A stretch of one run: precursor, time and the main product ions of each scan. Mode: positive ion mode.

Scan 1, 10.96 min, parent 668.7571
195.974 16
196.959 3
199.977 5
210.049 100
211.065 12
214.016 15
215.015 3
228.010 29
228.971 6
314.135 2
328.037 3
441.030 18
442.057 5
455.033 10
458.996 6
541.170 25
542.178 13
555.190 7
556.229 5
640.293 11
641.236 4
648.788 2

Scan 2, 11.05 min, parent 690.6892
217.984 7
232.046 14
236.009 2
250.067 4
336.054 42
337.023 8
350.012 93
351.017 16
352.035 3
354.015 5
368.002 12
463.096 29
464.111 5
477.128 15
478.195 3
563.219 100
564.195 27
565.237 4
577.246 59
578.230 14
579.192 3
670.310 3

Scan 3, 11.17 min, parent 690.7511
218.027 2
232.040 13
233.049 2
250.031 4
335.985 27
337.017 11
350.031 80
351.025 16
351.967 2
353.995 5
368.005 9
463.100 32
464.094 8
477.108 13
478.070 2
563.217 100
564.182 25
565.173 3
576.116 2
577.192 53
578.214 13
579.308 2

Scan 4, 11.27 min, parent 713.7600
196.041 2
210.049 15
211.109 2
214.009 2
228.017 4
441.080 2
442.039 1
455.158 1
458.969 1
541.172 4
542.185 1
640.322 2
641.366 1
668.339 100
669.283 37
670.350 7

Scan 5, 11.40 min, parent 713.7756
196.047 2
210.036 16
211.069 1
214.027 3
228.030 3
229.029 1
441.025 3
459.042 2
541.180 3
667.575 1
668.351 100
669.282 35
670.301 5

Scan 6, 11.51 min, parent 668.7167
196.013 21
197.103 3
200.053 5
210.009 100
211.034 10
213.977 19
228.012 23
229.026 3
327.962 2
441.052 10
442.054 2
455.072 6
458.974 2
541.169 28
542.163 10
543.160 3
555.175 8
556.061 3
640.346 13
641.155 4
641.319 3
650.273 3

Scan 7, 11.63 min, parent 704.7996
210.123 1
231.998 9
233.040 3
249.972 4
268.031 1
350.012 83
351.021 16
352.040 3
364.063 1
368.006 12
368.976 1
477.107 27
478.130 7
495.171 3
577.211 100
578.192 25
579.169 3
660.381 1

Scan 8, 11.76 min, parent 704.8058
210.023 1
232.024 15
233.032 3
250.013 4
267.984 2
350.034 97
351.023 22
352.008 3
368.050 12
369.025 1
477.110 28
478.124 7
495.137 3
496.110 1
533.265 1
577.236 100
578.200 33
579.193 5
590.296 1
660.420 1

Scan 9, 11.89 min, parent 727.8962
210.050 19
211.056 2
228.054 6
228.980 1
455.103 6
472.743 2
473.081 1
473.835 1
555.227 5
556.247 3
654.363 3
682.364 100
683.270 36
684.334 5

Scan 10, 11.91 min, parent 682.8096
200.034 4
210.058 100
211.067 15
224.036 2
228.027 31
229.015 4
296.081 1
328.045 4
455.063 19
456.107 5
472.421 1
473.159 2
555.231 25
556.209 12
654.315 6
655.286 1
666.571 1
676.342 2
677.304 3

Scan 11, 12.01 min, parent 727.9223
210.069 19
211.093 3
228.009 8
229.001 1
455.095 3
472.864 1
473.811 1
555.228 5
556.200 2
654.415 2
681.777 2
682.359 100
683.296 32
684.296 5

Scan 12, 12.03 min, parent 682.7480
200.099 6
210.029 100
211.038 9
224.060 2
224.955 1
228.046 44
229.086 6
296.069 2
328.014 4
455.071 22
456.128 6
473.029 2
527.263 1
555.224 35
556.217 9
654.376 6
655.452 1
662.648 1
666.629 1
676.297 3
677.345 7
678.387 2

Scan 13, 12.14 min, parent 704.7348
231.983 16
233.046 2
250.021 4
350.020 82
351.014 14
352.093 3
363.951 2
368.017 7
369.010 2
477.088 20
478.104 8
495.070 4
577.226 100
578.221 27
579.201 2
590.142 1
591.305 2

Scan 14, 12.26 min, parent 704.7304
210.041 1
232.014 15
233.016 2
250.034 5
336.008 1
350.030 79
351.033 21
352.021 3
364.017 3
365.057 1
367.980 13
368.998 2
477.120 29
478.064 5
479.029 1
495.119 2
577.233 100
578.215 26
579.230 4
591.221 3
660.304 1

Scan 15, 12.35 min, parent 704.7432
232.028 14
233.046 4
250.011 3
251.037 2
350.014 83
350.991 14
352.032 3
364.045 2
367.998 12
477.113 22
478.096 5
495.170 2
577.212 100
578.208 26
579.214 4
590.289 1
591.191 2
660.303 1

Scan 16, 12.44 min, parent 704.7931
210.064 2
232.031 12
232.982 2
250.017 4
250.978 1
350.013 93
351.053 15
352.039 3
364.078 1
368.061 9
368.967 2
449.121 1
463.072 1
477.109 25
478.122 5
495.160 2
577.225 100
578.213 26
579.189 4
590.196 1
591.233 2
660.356 1

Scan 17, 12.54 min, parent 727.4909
210.074 23
211.090 1
228.066 9
417.172 2
435.160 25
436.155 7
453.133 12
454.149 5
455.077 5
555.215 6
556.287 2
642.403 2
654.378 2
682.373 100
683.285 36
694.886 1
695.389 3
706.197 3
706.873 4
707.272 4
707.455 2
708.162 2

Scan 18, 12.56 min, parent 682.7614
200.050 3
210.020 100
211.026 6
223.969 3
228.002 35
282.121 2
327.998 5
329.061 2
455.104 21
455.954 5
473.037 3
555.182 26
556.177 8
557.114 2
563.147 2
592.179 2
635.105 2
654.321 6
655.353 2
666.641 13
678.339 3
680.484 2

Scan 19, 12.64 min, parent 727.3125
210.039 19
211.073 2
228.054 7
229.054 2
417.101 2
418.087 2
435.147 23
436.144 9
453.136 17
454.094 5
455.139 5
456.135 2
473.046 2
555.232 7
654.420 2
682.344 100
683.298 27
694.848 2
695.300 5
707.279 11
707.925 2
708.471 3

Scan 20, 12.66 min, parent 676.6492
195.945 2
217.991 10
232.010 4
336.012 69
336.996 15
349.979 47
350.940 9
352.089 4
354.010 7
367.953 4
405.179 4
449.038 15
450.020 5
463.072 21
464.071 4
481.135 4
549.169 38
550.173 12
551.178 3
563.187 100
564.208 16
565.119 4

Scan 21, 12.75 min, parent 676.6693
217.968 7
232.019 5
235.932 4
336.026 67
337.055 12
338.022 2
350.016 34
351.031 6
354.017 8
368.023 6
405.051 2
449.042 16
450.013 7
463.078 22
464.004 7
481.024 2
549.151 37
550.152 10
551.157 3
563.173 100
564.159 21
565.213 4

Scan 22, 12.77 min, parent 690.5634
232.009 13
265.124 8
336.012 51
336.983 11
350.022 94
350.995 16
367.987 10
399.086 11
417.101 38
419.162 7
435.117 9
463.082 24
477.057 10
563.193 100
564.197 17
577.222 63
578.243 12
579.142 43
580.131 13
611.189 39
612.235 18
671.466 14

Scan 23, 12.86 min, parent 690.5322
265.028 11
335.932 35
337.103 7
349.999 79
351.017 24
399.129 9
400.129 8
405.036 10
417.082 43
418.140 11
419.044 10
435.015 15
463.054 34
464.088 14
477.059 16
549.395 8
563.215 100
564.203 27
577.234 51
578.229 20
671.401 15
672.449 12

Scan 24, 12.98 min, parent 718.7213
231.965 6
245.980 9
247.035 2
268.001 2
350.007 28
351.037 6
364.015 68
365.024 13
366.060 3
368.071 3
381.969 4
477.081 7
478.134 3
491.158 15
492.132 5
509.095 2
591.292 100
592.291 26
593.201 5
605.316 2
639.877 2
640.267 20

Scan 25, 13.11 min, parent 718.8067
231.984 8
245.982 5
246.984 2
249.982 2
264.010 2
350.029 21
351.044 5
364.019 65
365.036 11
365.994 2
368.013 4
382.019 6
477.114 9
478.070 1
491.120 16
492.148 4
509.155 1
591.268 100
592.238 27
593.196 4
605.233 1
640.278 8

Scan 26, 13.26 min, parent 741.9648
209.997 12
224.005 6
228.070 4
242.011 4
311.177 7
461.208 4
462.025 3
463.052 5
569.206 8
570.245 3
601.331 2
613.497 2
634.742 3
658.168 3
695.492 3
695.977 7
696.361 100
697.350 38
698.329 6
704.461 3
724.598 4
725.400 4

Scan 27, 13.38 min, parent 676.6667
217.962 7
235.946 8
336.013 100
336.969 18
350.007 60
351.088 9
353.988 13
368.013 7
379.222 8
382.128 5
449.035 12
450.088 5
463.023 26
463.137 6
464.073 8
477.203 4
534.247 5
549.173 53
550.258 7
563.180 98
564.165 26
565.176 6

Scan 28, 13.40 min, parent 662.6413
217.984 8
235.929 3
332.145 2
336.033 78
337.005 12
338.016 5
353.995 11
405.043 2
449.054 30
450.009 6
467.005 3
477.075 2
489.208 9
490.272 4
536.286 2
549.166 100
550.150 16
551.246 3
616.301 3
642.636 3
644.288 3
645.243 4

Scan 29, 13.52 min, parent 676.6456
218.003 7
218.955 2
232.013 8
236.034 3
335.996 68
336.965 8
350.002 42
351.001 7
352.035 2
354.018 7
367.950 5
448.988 15
449.996 3
463.071 25
464.079 4
481.127 2
549.186 39
550.107 9
563.198 100
564.164 22
565.259 3
576.097 4

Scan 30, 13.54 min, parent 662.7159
217.954 6
218.852 1
235.975 5
308.976 1
336.019 77
336.965 14
337.969 2
353.979 11
354.934 1
404.986 1
408.149 1
449.046 33
450.062 12
489.157 4
549.183 100
550.127 20
551.233 3
562.233 1
578.994 1
580.226 5
580.998 1
582.288 1

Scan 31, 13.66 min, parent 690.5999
231.972 16
336.031 49
337.044 21
350.011 100
351.008 18
353.974 6
368.012 6
388.231 5
416.180 7
462.973 22
477.092 6
507.124 15
508.212 5
549.325 8
563.185 99
564.246 22
565.323 6
577.208 58
578.176 7
579.202 5
670.693 6
688.508 15

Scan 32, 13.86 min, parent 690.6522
217.963 8
231.989 11
335.984 64
336.859 5
350.022 100
351.008 21
352.019 4
354.026 5
367.940 17
379.088 4
417.276 5
440.118 5
463.098 36
464.018 7
477.070 18
561.375 5
563.186 99
564.225 40
577.251 66
578.289 30
579.125 6
607.174 5

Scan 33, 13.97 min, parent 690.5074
218.018 5
232.004 13
233.110 4
249.976 4
335.994 47
336.947 5
349.985 100
351.036 20
367.967 4
463.077 50
464.063 7
477.111 8
481.084 5
516.022 3
548.272 4
563.161 89
564.213 17
577.237 51
578.266 14
579.223 8
609.316 4
612.178 3

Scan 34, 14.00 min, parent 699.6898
195.978 8
210.017 10
214.054 3
296.142 3
426.183 1
441.031 3
443.058 2
444.798 3
459.055 2
517.225 12
518.227 4
527.044 2
531.198 1
541.194 2
617.436 2
619.177 2
626.253 1
653.184 2
654.306 100
655.254 31
656.262 8
682.320 3

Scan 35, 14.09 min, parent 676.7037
218.014 14
232.032 9
250.010 3
254.030 2
335.991 82
336.934 8
350.018 45
350.976 8
354.037 9
354.974 3
367.974 4
449.066 11
449.992 6
463.062 16
464.123 3
481.095 3
549.137 41
550.128 10
563.212 100
564.230 28
565.179 3
632.318 2

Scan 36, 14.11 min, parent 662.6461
217.996 14
219.047 2
235.921 2
321.026 2
335.964 91
336.953 18
338.015 5
353.948 9
355.038 3
405.964 1
448.980 29
449.929 4
450.100 3
451.115 2
466.991 2
489.112 1
549.177 100
550.158 28
551.233 4
580.269 2
582.083 2
626.461 2

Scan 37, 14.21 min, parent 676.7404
218.021 12
232.029 10
235.925 3
268.055 3
335.963 100
337.015 16
338.004 6
350.011 55
350.976 14
353.976 10
368.109 8
449.031 14
450.079 7
463.095 25
464.051 5
481.171 8
490.991 3
549.136 60
550.201 14
563.166 95
564.181 32
565.244 9

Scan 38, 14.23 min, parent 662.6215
218.018 12
218.988 2
236.054 7
296.037 2
335.970 92
337.005 12
337.969 3
354.028 9
405.020 2
435.078 2
449.007 30
450.060 5
467.100 3
489.144 4
490.151 3
535.289 2
549.186 100
550.179 24
551.122 4
562.229 3
580.277 2
581.193 2

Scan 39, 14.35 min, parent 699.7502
195.957 9
210.028 10
210.973 2
214.104 7
227.999 6
417.075 3
441.100 3
489.272 2
527.242 6
528.332 2
534.303 2
543.033 3
626.495 3
627.038 3
652.752 2
653.571 3
653.775 2
654.318 100
655.277 35
656.054 2
656.363 4
690.741 3

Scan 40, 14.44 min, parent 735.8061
210.044 2
228.059 1
385.065 3
501.189 9
502.209 3
519.237 6
520.202 4
653.368 13
654.310 100
655.303 17
656.316 2
677.851 1
731.465 1

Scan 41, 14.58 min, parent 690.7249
209.994 6
231.978 17
314.897 4
335.980 30
336.969 4
338.000 8
350.021 98
351.087 10
351.855 3
352.043 6
353.959 4
367.992 6
462.853 7
463.060 12
465.060 4
477.177 7
478.135 3
562.241 3
563.230 100
564.166 17
577.174 35
578.226 17

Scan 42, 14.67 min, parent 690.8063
195.935 6
218.031 14
231.994 20
271.122 6
336.034 56
336.969 11
349.968 100
350.979 19
351.929 5
362.991 5
368.001 13
463.083 28
464.131 12
477.120 14
478.085 6
517.298 6
563.201 79
564.226 23
565.227 4
577.238 60
578.246 13
647.399 5

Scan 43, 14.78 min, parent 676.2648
196.110 3
217.962 11
231.944 5
335.988 100
336.993 8
350.006 41
351.098 14
353.911 5
418.971 5
449.023 7
449.869 3
463.068 29
464.084 7
481.130 4
541.184 7
549.192 44
550.219 13
551.455 3
563.175 97
564.155 24
565.427 3
576.168 3

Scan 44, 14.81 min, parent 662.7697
217.774 3
218.020 9
218.966 2
235.992 3
257.084 2
335.981 75
336.983 20
337.937 4
353.978 13
449.027 35
450.064 10
489.223 3
499.060 3
535.087 3
549.160 100
550.154 25
551.186 5
579.283 5
607.308 2
619.338 2
643.379 2
646.303 2

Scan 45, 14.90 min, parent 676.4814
196.007 5
217.959 6
231.973 7
335.962 66
336.956 13
338.009 3
349.960 42
351.023 6
353.919 7
367.833 4
418.933 3
436.185 3
449.040 13
449.959 6
463.057 31
464.037 7
541.227 4
549.182 46
550.110 10
551.154 7
563.228 100
564.150 15

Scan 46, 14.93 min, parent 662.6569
205.053 2
217.929 9
218.017 2
218.948 4
236.099 3
321.959 2
335.985 92
336.978 15
353.963 9
354.839 2
376.946 4
449.016 17
450.013 6
467.035 2
477.051 2
489.198 3
521.132 3
549.188 100
550.208 18
551.198 2
579.305 5
580.073 3

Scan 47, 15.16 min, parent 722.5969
214.064 2
427.040 1
508.174 3
526.288 2
639.391 2
640.289 100
641.279 38
642.378 3
660.467 2
662.609 1
670.431 3
688.454 13
706.464 11

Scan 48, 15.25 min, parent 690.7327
231.965 18
233.002 6
335.988 41
336.962 14
349.967 100
350.993 20
351.850 4
354.063 5
368.055 9
463.090 39
464.028 5
477.040 16
495.067 5
547.117 7
563.112 84
564.195 18
576.285 9
577.225 59
578.159 11
632.178 5
646.397 7
664.678 6

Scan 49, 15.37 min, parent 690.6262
217.988 5
232.029 8
249.939 4
335.959 24
336.912 5
350.001 60
351.009 15
352.017 4
354.005 3
354.956 3
367.997 15
463.036 15
477.104 12
496.147 3
517.296 4
518.318 3
563.200 100
564.138 9
577.178 21
577.313 6
578.153 11
610.397 3

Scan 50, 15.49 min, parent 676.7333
217.826 7
218.018 3
232.011 4
236.880 3
335.989 85
336.991 13
338.029 3
350.009 42
351.015 4
351.934 4
354.003 10
367.991 5
368.962 5
449.009 13
463.028 26
464.152 9
481.039 4
549.190 45
550.275 10
563.216 100
564.181 22
565.194 9

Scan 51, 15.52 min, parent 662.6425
217.992 13
235.991 2
335.997 93
336.957 19
337.961 3
353.996 9
359.092 2
384.178 2
402.974 2
449.012 33
450.022 3
450.919 2
467.062 3
477.223 3
491.334 2
522.432 2
535.397 2
549.172 100
550.224 20
551.172 4
583.178 2
616.344 5

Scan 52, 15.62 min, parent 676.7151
210.053 5
217.995 9
231.987 5
235.923 3
335.988 77
336.923 12
350.009 34
350.963 5
351.179 4
353.981 8
368.078 6
449.011 18
450.090 8
463.075 36
464.118 8
514.086 4
549.146 54
550.135 20
563.211 100
564.205 34
565.119 4
593.275 4

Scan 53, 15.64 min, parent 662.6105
217.966 8
235.846 3
336.001 94
336.997 18
338.060 5
353.950 6
358.897 3
378.022 2
449.060 20
449.961 3
450.136 4
466.999 8
468.710 2
490.522 4
549.144 100
550.196 26
551.163 3
552.262 3
580.210 3
625.491 2
628.620 2
647.303 2

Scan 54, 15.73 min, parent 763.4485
543.292 1
547.417 1
560.808 1
561.302 4
562.254 2
663.326 2
664.365 1
681.395 100
682.329 52
683.305 12
684.380 2

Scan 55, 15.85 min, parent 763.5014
227.963 2
412.949 2
463.053 2
469.835 2
507.246 5
543.329 3
547.177 2
561.919 1
562.269 4
582.334 3
663.301 5
668.397 2
678.272 2
680.624 2
681.377 69
682.346 100
683.393 16
684.361 7
696.128 1
703.635 3
708.209 2
758.493 3

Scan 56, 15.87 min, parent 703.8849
210.990 9
233.002 12
260.928 10
262.886 7
284.859 10
349.999 86
365.928 17
368.092 7
418.929 75
420.035 23
468.159 7
477.058 12
496.133 12
569.203 23
570.178 16
577.213 100
577.851 8
620.241 7
621.305 8
622.208 10
641.272 11
687.241 7

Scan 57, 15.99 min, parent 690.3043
208.772 6
232.004 21
232.866 8
249.946 9
335.980 62
337.076 9
350.061 100
350.888 13
368.018 5
463.070 34
464.042 7
477.092 21
516.222 7
563.173 72
564.274 23
565.139 5
571.397 7
577.211 36
578.281 16
607.306 13
608.178 5
609.773 5

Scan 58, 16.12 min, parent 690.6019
217.969 4
231.963 9
249.985 11
335.983 29
336.969 8
338.035 5
349.992 100
350.996 25
351.944 5
353.879 5
367.999 6
463.044 22
477.050 11
481.029 4
563.166 90
564.208 19
565.137 10
571.410 16
577.210 46
578.240 5
609.339 7
612.345 7

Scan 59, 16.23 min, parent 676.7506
218.004 10
232.086 4
236.050 2
250.024 6
268.930 3
335.973 88
337.032 17
350.003 38
351.011 11
353.995 3
367.952 2
449.069 18
463.074 34
463.963 2
495.365 2
549.162 36
550.245 13
563.180 100
564.197 27
593.208 4
594.376 3
667.465 2

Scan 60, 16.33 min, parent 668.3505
209.945 4
211.053 6
390.897 5
401.239 3
420.044 5
435.013 9
479.960 6
497.115 6
530.148 3
558.192 9
583.273 6
584.584 4
586.334 100
587.386 71
588.231 22
588.438 11
621.241 8
623.397 6
626.334 7
634.459 7
639.896 5
650.678 6

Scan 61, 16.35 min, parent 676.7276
217.993 9
231.994 5
236.076 5
249.956 5
335.999 72
336.992 25
338.015 4
339.054 4
350.020 52
351.015 13
353.932 5
355.050 4
367.963 5
382.116 3
448.990 17
462.287 3
463.080 27
464.112 7
549.170 45
550.174 6
563.163 100
564.155 25

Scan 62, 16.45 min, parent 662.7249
217.934 15
235.982 6
335.981 86
337.040 14
337.985 3
353.978 8
355.034 3
405.022 2
448.995 35
450.106 9
451.090 4
467.122 5
477.222 2
489.179 3
523.324 4
549.175 100
550.156 31
579.257 2
580.195 3
582.216 4
608.238 2
615.397 4

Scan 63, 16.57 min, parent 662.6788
217.961 11
224.959 2
249.926 2
335.990 62
336.980 18
337.973 2
354.116 8
355.139 2
396.053 2
404.938 1
436.103 2
449.034 29
450.049 9
450.992 1
480.022 3
531.178 2
549.141 100
550.189 18
551.142 3
580.057 2
607.678 1
644.362 4

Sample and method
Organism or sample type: Fungi
Acquired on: amaZon X
Preparation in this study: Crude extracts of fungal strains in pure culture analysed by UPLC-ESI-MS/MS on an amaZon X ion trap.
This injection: method: UPLC-ESI-MS/MS, amaZon X; material: crude extract of pure fungal culture; setting: root endosphere isolate
Project: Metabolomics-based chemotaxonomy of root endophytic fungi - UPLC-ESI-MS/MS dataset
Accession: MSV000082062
